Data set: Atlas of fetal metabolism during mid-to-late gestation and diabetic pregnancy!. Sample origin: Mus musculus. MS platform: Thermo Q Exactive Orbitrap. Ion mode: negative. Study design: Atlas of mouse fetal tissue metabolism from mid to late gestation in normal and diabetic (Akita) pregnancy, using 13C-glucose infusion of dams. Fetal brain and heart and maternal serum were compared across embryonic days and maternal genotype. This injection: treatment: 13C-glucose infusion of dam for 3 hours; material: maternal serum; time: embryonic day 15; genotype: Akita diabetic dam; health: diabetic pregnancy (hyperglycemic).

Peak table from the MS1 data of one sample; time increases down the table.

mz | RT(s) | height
410.155 | 253 | 7.1e4
122.966 | 253 | 6.6e4
182.969 | 253 | 6.5e4
103.044 | 253 | 6.1e4
178.016 | 253 | 4.9e4
92.039 | 253 | 4.9e4
328.044 | 253 | 4.6e4
225.112 | 253 | 3.3e4
392.136 | 253 | 3.2e4
260.058 | 253 | 3.0e4
250.144 | 253 | 2.9e4
148.060 | 253 | 2.4e4
359.123 | 253 | 2.3e4
245.076 | 256 | 4.7e5
221.011 | 256 | 4.0e5
233.082 | 256 | 2.0e5
338.035 | 256 | 1.2e5
115.019 | 256 | 1.1e5
224.021 | 256 | 9.3e4
183.041 | 256 | 8.3e4
174.039 | 256 | 7.9e4
183.030 | 256 | 7.1e4
239.091 | 256 | 6.4e4
133.030 | 256 | 5.0e4
243.061 | 256 | 4.8e4
187.023 | 256 | 4.3e4
182.929 | 256 | 4.1e4
102.037 | 256 | 3.3e4
297.133 | 256 | 3.3e4
273.984 | 256 | 3.2e4
114.023 | 256 | 3.0e4
199.027 | 256 | 2.7e4
272.971 | 256 | 2.5e4
203.063 | 256 | 2.5e4
220.145 | 256 | 2.5e4
199.071 | 256 | 2.2e4
89.017 | 259 | 4.8e5
270.974 | 259 | 3.1e5
89.016 | 259 | 2.3e5
263.022 | 259 | 1.6e5
